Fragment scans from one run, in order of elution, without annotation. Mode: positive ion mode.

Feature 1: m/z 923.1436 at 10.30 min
175.987 151
232.919 176
247.930 518
261.103 176
261.129 200
321.926 197
433.946 194
565.969 418
657.978 242
677.976 554
678.972 160
685.432 182
686.434 218
789.989 708
790.993 151
802.882 170
919.655 218
920.161 339
920.635 173
921.138 145
921.608 324
923.147 999

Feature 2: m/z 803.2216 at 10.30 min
81.030 40
87.042 77
117.092 68
157.126 31
215.163 34
233.171 51
273.053 41
273.203 54
325.851 32
331.217 35
426.271 42
429.275 30
505.327 46
679.345 33
784.073 30
795.915 42
800.443 30
800.551 155
800.849 67
801.234 261
801.569 140
803.222 999

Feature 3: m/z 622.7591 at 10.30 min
81.029 229
115.928 111
158.966 111
168.073 184
193.019 118
248.991 151
270.085 114
351.244 147
371.241 170
386.061 125
405.988 107
503.293 111
516.338 218
565.558 129
573.366 125
619.364 830
619.447 151
620.362 295
620.443 162
620.504 133
621.113 122
622.758 999

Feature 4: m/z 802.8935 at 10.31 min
87.044 51
115.074 63
117.090 75
186.124 62
215.153 48
226.951 46
229.004 40
233.178 48
273.181 43
306.206 39
337.105 41
389.244 59
737.504 42
744.829 40
800.020 41
800.260 45
800.501 43
800.551 62
800.879 127
801.091 49
801.231 262
802.884 999

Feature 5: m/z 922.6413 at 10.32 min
246.916 106
247.935 160
291.938 119
319.929 130
321.926 98
453.942 103
548.575 100
565.967 258
677.905 100
677.980 456
685.431 233
789.990 621
802.547 119
808.010 103
867.239 119
918.587 130
919.272 163
919.331 133
920.175 193
920.601 201
920.666 288
922.635 999

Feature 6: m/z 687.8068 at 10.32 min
685.435 999
686.120 110
687.810 68

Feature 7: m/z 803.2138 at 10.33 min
117.091 27
215.144 47
233.172 41
244.164 35
291.221 35
313.203 45
325.221 30
411.944 31
446.282 28
545.368 31
661.441 35
796.588 27
799.579 32
799.915 42
800.034 34
800.257 28
800.572 62
800.621 35
800.885 148
801.234 158
801.570 195
803.217 999

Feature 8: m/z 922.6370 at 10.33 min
87.044 127
99.078 115
246.935 115
247.932 238
341.933 127
365.141 175
453.949 210
545.957 164
565.956 134
657.960 139
677.966 397
685.418 166
789.929 166
789.992 413
893.209 102
918.623 173
918.996 104
919.275 120
919.622 125
920.202 120
920.661 118
922.641 999

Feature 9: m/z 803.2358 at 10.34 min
81.031 261
87.042 214
115.074 211
117.090 281
175.134 402
215.148 312
226.951 151
247.829 318
302.208 228
313.194 178
383.251 158
389.248 208
447.300 235
525.718 181
737.510 158
759.509 228
799.590 255
800.262 218
800.549 328
800.886 462
801.234 768
801.569 999

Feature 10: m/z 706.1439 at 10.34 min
81.031 68
87.041 99
226.947 60
229.153 69
317.210 61
329.662 57
337.102 102
365.137 999
366.141 304
367.138 61
429.276 69
437.891 74
640.476 68
684.969 58
687.146 83
703.497 75
703.809 77
704.110 61
704.156 118
704.199 66
704.485 437
706.146 977

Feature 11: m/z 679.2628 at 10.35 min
117.093 41
175.131 50
186.126 46
327.087 43
337.103 563
338.111 57
363.180 33
365.137 999
366.140 265
367.145 42
383.138 51
394.241 40
439.206 94
495.262 159
496.270 50
551.326 141
552.340 72
607.387 97
632.417 33
663.459 278
664.460 148
677.411 450

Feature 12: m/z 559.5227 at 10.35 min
87.043 25
101.069 32
107.967 35
136.086 32
170.058 29
183.067 26
325.023 27
359.154 27
425.208 35
469.075 26
486.653 37
491.966 37
493.288 36
494.179 31
515.311 78
516.321 30
516.428 25
517.325 25
556.330 26
556.385 29
557.381 37
559.517 999

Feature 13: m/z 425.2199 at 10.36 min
90.977 132
101.065 34
103.059 34
163.000 37
185.160 29
190.902 29
207.070 34
215.051 30
231.103 28
254.984 38
259.016 27
281.135 25
287.001 67
301.202 30
354.980 56
355.072 24
365.127 34
365.197 75
366.120 37
371.145 47
376.121 30
425.214 999

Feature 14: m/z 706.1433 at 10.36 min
82.039 48
87.043 103
117.090 81
175.129 66
182.094 52
222.122 55
247.832 59
325.026 59
337.101 62
365.138 999
366.141 196
512.554 64
542.432 50
592.821 52
596.816 59
686.799 91
703.505 110
703.590 60
703.828 148
704.160 74
704.478 177
706.146 859

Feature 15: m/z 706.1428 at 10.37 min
81.029 61
87.044 50
117.090 88
118.092 43
175.133 53
186.124 47
200.125 51
257.169 44
287.184 47
337.104 59
365.090 57
365.135 924
366.139 227
367.151 74
389.255 46
579.995 55
661.452 44
703.536 44
703.831 79
704.159 377
704.488 292
706.142 999

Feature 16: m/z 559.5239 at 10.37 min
81.029 45
87.041 22
90.977 53
158.962 24
183.065 38
188.033 26
217.080 22
226.943 34
335.082 25
337.098 50
390.941 24
413.019 25
424.876 25
430.960 25
453.501 41
470.753 26
507.338 26
510.367 32
515.313 32
556.536 31
557.439 26
559.518 999

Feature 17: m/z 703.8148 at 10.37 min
81.031 162
88.048 105
117.091 137
175.134 185
215.143 133
233.174 89
241.786 103
291.222 103
337.111 107
365.139 999
366.140 126
452.293 107
677.142 98
690.129 117
699.973 112
700.472 130
701.399 174
701.488 149
702.139 133
703.818 334

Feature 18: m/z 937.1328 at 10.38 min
157.132 80
271.162 49
338.112 54
365.141 52
510.317 49
592.375 48
612.906 51
686.793 44
690.813 48
717.472 71
752.994 44
777.883 51
880.282 45
914.144 113
914.643 123
922.292 51
933.165 67
934.156 70
934.586 75
934.648 116
935.164 129
937.131 999

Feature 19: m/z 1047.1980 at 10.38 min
87.046 129
115.077 52
145.086 75
213.106 48
243.933 46
319.204 77
345.234 59
376.076 48
427.746 51
533.331 51
597.537 52
941.559 51
959.026 44
1024.155 56
1024.716 92
1044.221 128
1044.629 54
1044.688 59
1044.740 249
1045.254 223
1045.696 48
1047.204 999

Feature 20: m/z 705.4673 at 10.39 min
87.044 327
101.075 53
117.094 48
200.125 80
203.125 71
215.149 95
233.177 108
267.852 53
287.184 56
298.970 51
302.213 67
305.868 78
365.133 797
366.139 217
447.288 54
675.448 64
700.827 59
701.953 48
702.496 111
702.821 67
703.820 278
705.468 999

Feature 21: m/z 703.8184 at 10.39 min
87.043 507
99.078 95
101.096 161
117.094 112
175.131 167
229.145 97
244.162 97
247.776 129
267.180 125
287.199 137
313.199 104
337.108 146
365.133 999
366.135 110
438.292 95
699.969 161
700.466 95
701.408 127
701.481 112
702.006 99
702.169 99
703.810 190

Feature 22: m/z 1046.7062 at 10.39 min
87.046 138
101.066 46
117.092 62
186.125 72
197.796 44
210.063 49
216.917 47
261.138 51
287.690 49
371.196 46
425.213 51
560.334 46
722.162 50
797.091 44
959.663 46
1023.702 63
1024.213 127
1042.764 49
1043.258 59
1044.219 218
1044.732 593
1046.706 999

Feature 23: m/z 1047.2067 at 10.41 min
87.042 72
99.081 59
149.959 28
175.136 28
203.125 37
247.054 31
371.242 32
777.535 38
803.242 35
1013.500 30
1023.708 68
1024.200 56
1024.721 61
1025.220 30
1042.752 33
1044.228 266
1044.478 28
1044.643 53
1044.732 286
1045.213 113
1045.406 37
1047.208 999

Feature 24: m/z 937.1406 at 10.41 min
81.028 43
210.125 45
216.918 46
252.869 43
303.080 51
313.728 43
384.246 43
572.297 45
641.939 49
802.884 43
852.767 43
871.933 46
893.100 43
894.276 58
894.864 58
913.651 61
922.807 56
932.692 61
934.154 198
934.669 173
935.167 64
937.141 999

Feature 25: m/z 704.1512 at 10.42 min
81.031 286
87.045 330
115.077 83
117.089 150
197.119 127
200.123 113
203.124 88
229.146 147
258.167 101
296.197 90
365.137 999
366.142 118
503.317 91
531.319 113
568.865 80
603.408 116
699.153 119
701.392 127
701.490 103
704.142 278

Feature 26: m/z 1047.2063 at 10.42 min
81.031 70
87.043 100
383.273 24
456.942 22
486.315 22
707.441 22
777.572 22
805.536 26
821.890 24
936.151 24
944.990 25
1000.689 21
1023.694 32
1023.760 25
1024.209 81
1024.690 26
1043.239 28
1044.229 212
1044.500 42
1044.728 242
1045.236 203
1047.208 999

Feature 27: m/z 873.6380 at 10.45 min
87.045 76
117.091 25
184.891 37
319.206 27
333.196 25
336.108 42
337.098 60
544.034 28
559.515 999
559.670 35
560.516 384
561.524 99
561.672 25
582.894 27
591.370 24
770.522 25
849.598 31
869.736 29
870.097 44
870.593 52
871.090 31
872.138 47

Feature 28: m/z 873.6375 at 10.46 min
87.040 52
139.917 42
145.090 71
203.133 39
287.188 34
337.100 127
559.518 999
560.521 323
561.525 119
803.246 39
821.535 42
821.875 39
822.209 46
826.577 42
838.671 41
838.828 33
850.083 80
850.592 38
858.321 43
870.104 56
870.598 75
870.931 42

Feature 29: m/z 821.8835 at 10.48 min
87.043 243
287.196 142
316.223 110
340.165 80
342.192 93
742.570 84
743.376 88
748.851 84
777.526 106
797.543 103
802.888 144
803.546 108
806.883 114
807.358 86
817.890 101
818.591 97
818.919 170
819.894 179
819.936 146
820.243 530
820.360 106
821.884 999

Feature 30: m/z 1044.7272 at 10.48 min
87.044 785
117.093 130
163.003 92
200.124 199
203.125 133
233.180 163
255.158 97
313.205 99
341.201 115
359.209 140
485.845 102
559.513 82
768.676 84
930.801 122
995.195 127
1005.064 92
1023.714 189
1024.204 250
1025.193 237
1041.756 171
1042.241 189
1044.730 999

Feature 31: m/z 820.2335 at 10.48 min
87.042 895
175.131 391
203.130 591
261.143 487
341.205 626
540.998 313
559.521 434
560.540 512
630.853 365
706.823 313
714.834 391
786.553 573
803.206 608
806.536 348
815.352 313
816.041 999
816.568 582
816.856 313
817.046 330
818.243 400
818.570 617
820.237 973

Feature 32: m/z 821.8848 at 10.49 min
87.045 218
99.078 100
200.121 178
685.437 118
737.101 100
778.514 124
793.530 102
802.201 100
803.211 148
803.557 152
806.542 98
818.068 92
818.257 164
818.517 100
818.583 144
818.896 102
818.924 120
819.039 98
819.258 164
819.909 360
820.233 613
821.894 999

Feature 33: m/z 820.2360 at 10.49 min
87.041 189
203.130 232
329.190 193
379.020 146
560.525 274
609.936 154
615.593 141
685.447 146
706.158 141
755.356 150
771.891 141
793.592 146
793.957 146
802.905 154
816.056 467
816.564 793
817.051 180
817.580 163
818.090 214
818.230 270
818.573 463
820.245 999

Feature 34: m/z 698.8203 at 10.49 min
81.030 229
87.044 801
117.092 759
175.038 322
186.121 218
200.120 291
215.142 276
233.174 286
244.162 343
247.830 364
331.215 229
337.107 395
389.257 359
417.236 218
441.791 234
447.303 218
559.514 999
560.536 400
612.409 250
655.448 276
670.443 255
696.468 442

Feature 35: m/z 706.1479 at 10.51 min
81.032 26
87.043 92
117.089 30
175.133 56
200.122 53
203.128 24
233.167 24
244.170 25
257.160 22
287.188 35
325.224 51
365.135 234
366.139 64
545.379 26
559.510 27
564.382 22
699.153 22
702.839 24
703.816 99
704.148 96
704.482 182
706.145 999

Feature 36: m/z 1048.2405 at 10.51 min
87.043 88
117.091 29
203.124 37
242.864 28
331.223 28
561.864 28
649.428 35
978.765 28
1017.671 29
1019.106 29
1024.202 83
1024.698 50
1025.236 28
1044.234 283
1044.643 57
1044.738 235
1045.246 178
1045.527 45
1045.663 30
1045.751 115
1046.252 81
1046.703 999

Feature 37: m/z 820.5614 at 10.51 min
87.044 999
203.131 447
216.921 263
264.181 233
351.723 245
452.289 233
481.302 319
539.347 368
540.990 294
559.524 398
603.422 227
713.974 233
785.509 270
799.978 288
803.231 631
803.562 331
816.566 343
817.038 245
817.568 374
818.077 447
818.251 288
820.572 901

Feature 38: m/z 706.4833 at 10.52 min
81.028 27
87.044 78
99.083 27
117.090 56
175.132 27
186.119 38
203.126 30
215.144 44
229.144 24
233.175 42
244.159 26
247.830 25
291.219 27
325.217 25
365.136 338
366.138 98
367.142 23
703.810 79
704.152 86
704.486 174
704.825 82
706.483 999

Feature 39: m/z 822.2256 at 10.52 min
87.043 128
166.105 71
253.140 65
294.206 65
296.194 71
311.192 71
597.393 77
717.484 125
803.232 159
806.552 75
806.880 121
810.532 123
818.572 105
818.915 71
819.055 73
819.211 71
819.587 138
819.911 222
820.159 107
820.238 610
820.566 539
822.223 999

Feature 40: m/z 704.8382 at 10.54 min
81.032 190
87.043 222
99.082 91
117.090 143
157.099 63
175.133 120
200.120 107
203.127 116
233.169 68
247.826 127
273.184 76
295.854 108
305.876 69
337.102 64
365.137 999
366.139 96
371.242 74
430.297 64
679.466 70
699.484 68
701.404 65
702.495 102

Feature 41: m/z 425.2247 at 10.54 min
90.977 434
99.116 217
118.975 217
121.028 235
172.115 313
185.891 191
190.896 209
233.081 226
255.055 347
278.983 269
281.133 408
286.986 217
287.173 313
288.941 191
313.140 217
338.109 252
340.968 365
365.130 469
365.192 999
379.986 235
422.150 226
423.230 565

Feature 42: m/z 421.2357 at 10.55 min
82.942 57
139.003 53
149.057 57
161.010 96
221.060 125
222.978 53
223.113 70
241.039 55
281.126 68
284.955 76
298.868 72
320.119 68
321.139 92
321.223 59
336.979 57
337.099 100
399.006 61
405.395 63
418.976 57
419.205 106
419.274 61
421.234 999

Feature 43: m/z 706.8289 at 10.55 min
81.031 71
87.043 65
117.091 149
145.087 46
244.166 69
248.173 48
267.173 58
273.186 73
305.866 63
337.103 72
344.894 48
365.136 524
366.139 138
505.332 64
679.458 61
703.823 73
704.158 94
704.458 80
704.503 145
704.829 82
705.154 56
706.823 999

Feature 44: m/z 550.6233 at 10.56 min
121.106 15
159.967 21
175.037 27
207.126 19
243.939 16
253.062 15
254.988 15
298.301 17
298.344 122
299.359 19
327.198 18
338.121 17
481.245 23
483.186 16
509.024 27
513.299 36
527.982 20
536.902 16
537.909 16
547.360 23
549.065 17
550.630 999

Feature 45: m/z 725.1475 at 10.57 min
117.093 59
244.185 55
273.191 68
331.747 55
337.106 68
425.218 46
534.401 52
680.639 59
685.367 112
685.437 999
686.437 407
687.444 136
706.142 75
706.476 94
706.814 128
720.964 65
721.472 79
721.549 58
722.510 100
723.168 69
723.495 225
725.155 371

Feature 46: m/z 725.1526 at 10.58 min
87.043 172
175.135 72
200.120 60
346.220 55
352.051 66
365.127 44
394.242 56
495.257 60
663.451 67
685.437 999
686.441 579
687.450 108
706.138 90
706.503 50
719.208 48
721.495 224
722.518 67
722.548 72
722.763 59
723.173 178
723.497 137
725.150 722

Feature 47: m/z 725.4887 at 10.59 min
81.031 56
87.044 201
247.838 52
315.201 55
338.111 62
365.146 49
371.241 51
665.472 49
685.329 58
685.362 62
685.437 999
686.437 469
687.432 73
700.852 52
706.164 87
706.480 117
706.801 58
707.149 55
723.162 161
723.502 303
723.846 169
725.489 593

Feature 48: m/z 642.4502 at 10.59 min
85.100 73
90.978 91
127.150 83
177.117 146
183.004 73
184.807 86
215.166 96
247.835 76
255.160 83
273.060 71
337.106 131
343.206 86
371.250 124
487.318 76
535.614 76
546.362 91
576.153 76
633.567 68
639.956 68
640.085 81
640.422 999
640.913 555

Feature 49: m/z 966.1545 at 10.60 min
81.070 347
157.124 683
253.150 547
337.110 399
461.216 326
473.993 347
571.731 294
659.186 305
660.974 347
685.501 326
724.828 284
881.631 336
902.088 326
921.595 505
931.638 305
943.166 347
944.652 389
961.568 294
962.174 305
963.171 442
963.668 515
966.152 999

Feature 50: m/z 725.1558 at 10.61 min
87.043 186
101.068 95
117.095 83
145.089 64
200.126 80
259.160 61
288.855 65
383.211 42
387.001 44
586.437 67
665.433 58
685.439 999
686.444 530
687.441 139
688.443 54
706.486 78
722.487 44
723.160 129
723.495 233
725.151 692

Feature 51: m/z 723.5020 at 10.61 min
87.044 152
157.127 52
295.855 74
337.082 57
341.196 60
341.224 61
353.090 49
353.912 52
357.178 71
365.144 104
417.247 98
458.802 52
516.686 52
551.351 55
685.437 999
686.438 373
718.504 106
720.535 52
721.469 180
723.497 305

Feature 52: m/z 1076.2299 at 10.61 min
87.042 59
158.950 64
175.137 128
200.952 66
224.813 61
355.246 78
588.383 64
608.077 59
655.191 59
744.884 61
780.090 76
803.227 59
988.656 76
989.521 83
990.075 68
1036.990 99
1061.376 61
1068.385 66
1073.263 125
1073.731 201
1074.261 154
1076.232 999

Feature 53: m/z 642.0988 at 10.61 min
81.029 69
99.079 64
101.069 69
117.096 71
117.963 71
133.090 64
135.119 83
177.116 74
235.146 64
283.264 66
311.290 76
337.111 115
341.949 66
365.105 69
439.840 71
571.056 71
598.332 79
611.392 101
638.594 108
638.768 69
640.411 999
642.103 640

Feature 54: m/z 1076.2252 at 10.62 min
87.043 81
97.000 75
162.986 89
177.126 89
198.088 103
234.147 86
251.127 78
460.281 81
471.300 75
475.284 78
751.508 128
753.012 81
952.737 78
989.756 95
1004.059 78
1048.754 89
1072.320 120
1073.188 136
1073.261 225
1073.758 609
1074.248 314
1076.234 999

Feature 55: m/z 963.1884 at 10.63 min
157.123 119
200.957 149
216.930 170
337.108 170
417.187 119
490.873 145
588.571 128
608.224 119
675.943 170
859.383 153
862.372 119
922.022 119
929.655 119
942.554 153
959.452 153
959.641 999
960.148 948
960.652 888
961.129 459
961.169 451
961.660 272
963.190 196

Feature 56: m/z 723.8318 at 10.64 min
81.030 130
87.044 338
117.093 96
175.139 125
200.118 91
229.141 120
257.162 61
258.164 89
261.173 78
365.142 69
439.210 69
685.431 999
686.438 445
687.437 63
720.460 69
720.804 75
721.502 345
723.837 511

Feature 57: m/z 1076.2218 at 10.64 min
80.048 39
87.043 104
177.092 39
200.115 37
203.842 41
448.283 36
530.962 41
674.786 39
765.507 63
972.169 38
989.217 44
990.209 58
991.231 38
1052.702 73
1053.107 50
1053.329 38
1054.207 43
1073.196 40
1073.250 148
1073.746 195
1074.258 78
1076.225 999

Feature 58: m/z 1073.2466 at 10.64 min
87.044 783
148.938 450
203.137 550
261.171 583
269.141 450
309.132 466
417.244 699
590.816 466
637.398 566
649.430 600
706.473 450
786.519 683
794.034 583
821.489 483
849.556 566
871.036 466
971.690 500
1007.291 500
1021.227 533
1070.736 999
1071.244 699
1073.237 716

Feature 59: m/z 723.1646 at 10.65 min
81.032 140
87.044 610
127.092 122
139.072 113
163.001 136
200.121 273
203.130 140
213.109 113
229.197 111
273.188 255
315.218 113
337.094 127
365.150 138
685.433 999
686.447 138
718.487 111
719.173 113
719.487 176
719.987 158
720.527 129
721.496 348
723.167 502

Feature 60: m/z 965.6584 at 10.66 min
106.957 98
117.088 79
157.123 122
365.132 101
479.308 98
536.851 73
680.145 93
706.817 95
760.994 76
822.553 79
855.972 84
880.228 79
917.757 95
933.675 109
943.164 218
961.148 101
961.683 253
962.660 144
963.000 103
963.180 403
963.677 174
965.652 999

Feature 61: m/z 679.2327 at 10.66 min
337.103 705
338.107 158
339.201 27
362.051 26
365.135 999
366.138 135
367.145 52
495.269 69
551.331 53
559.505 29
573.355 49
607.403 34
631.403 61
663.454 45
664.455 41
670.022 29
675.941 28
676.148 35
676.460 69
677.037 26
677.341 47
677.410 474

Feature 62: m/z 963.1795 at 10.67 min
226.951 98
273.188 98
311.888 107
371.247 104
701.480 110
762.505 110
814.981 110
815.537 154
822.470 95
922.559 107
922.633 120
937.649 135
943.168 274
943.655 154
958.044 98
958.692 129
959.660 738
960.146 999
960.275 161
960.662 826
961.169 397
961.651 246

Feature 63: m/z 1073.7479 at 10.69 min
87.044 458
145.088 236
157.124 157
203.124 246
255.108 153
362.926 133
381.120 138
417.244 167
519.091 143
590.376 167
662.425 128
724.823 133
846.056 153
997.663 143
1015.006 143
1040.996 212
1052.705 212
1053.219 512
1053.729 143
1070.798 182
1071.776 187
1073.754 999

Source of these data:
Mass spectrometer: maXis
Run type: blank
Data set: Danone fermentation study
Repository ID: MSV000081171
